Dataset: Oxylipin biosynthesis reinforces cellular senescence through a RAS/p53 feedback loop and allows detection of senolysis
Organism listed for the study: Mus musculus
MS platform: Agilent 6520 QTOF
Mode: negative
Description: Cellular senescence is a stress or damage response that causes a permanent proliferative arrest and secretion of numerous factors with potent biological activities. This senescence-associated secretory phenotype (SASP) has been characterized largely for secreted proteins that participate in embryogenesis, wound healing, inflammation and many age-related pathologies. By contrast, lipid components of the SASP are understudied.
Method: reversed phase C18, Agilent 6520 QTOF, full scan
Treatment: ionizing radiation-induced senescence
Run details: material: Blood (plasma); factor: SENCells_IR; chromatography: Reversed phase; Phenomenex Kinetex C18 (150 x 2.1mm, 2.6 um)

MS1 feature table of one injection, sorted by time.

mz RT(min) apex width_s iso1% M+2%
863.607 29.44 2.2e3 15 - -
793.561 29.44 2.1e3 32 - -
325.307 29.44 2.0e3 28 - -
387.337 29.44 1.7e3 31 - -
723.535 29.44 1.4e3 9 - -
705.585 29.44 1.1e3 10 - -
243.141 29.44 1.1e3 9 - -
835.617 29.44 9.5e2 9 - -
847.671 29.46 2.1e3 19 - -
363.325 29.46 1.3e3 30 - -
809.641 29.46 9.0e2 14 - -
492.331 29.48 1.3e3 27 - -
387.344 29.48 1.3e3 48 - -
173.077 29.48 1.0e3 8 - -
851.601 29.49 2.3e3 25 - -
832.495 29.49 1.9e3 24 - -
739.354 29.49 1.7e3 18 - -
771.632 29.49 1.3e3 15 - -
870.561 29.49 1.1e3 33 - -
194.989 29.49 1.1e3 18 - -
403.319 29.49 1.1e3 12 - -
167.071 29.51 1.2e3 11 - -
741.577 29.51 8.0e2 11 - -
185.187 29.53 1.9e3 9 - -
714.525 29.53 1.4e3 12 - -
181.155 29.53 1.3e3 51 - -
153.055 29.53 1.3e3 21 - -
181.121 29.53 1.2e3 14 - -
167.103 29.53 1.1e3 9 - -
441.290 29.54 1.3e3 8 - -
503.229 29.54 1.0e3 12 - -
651.474 29.54 9.2e2 7 - -
1023.763 29.54 8.3e2 9 - -
677.587 29.56 9.8e2 17 - -
165.091 29.56 9.7e2 6 - -
301.217 29.58 1.9e3 27 - -
509.423 29.58 1.1e3 12 - -
249.180 29.58 1.0e3 15 - -
661.592 29.58 9.5e2 8 - -
811.531 29.60 1.6e3 15 - -
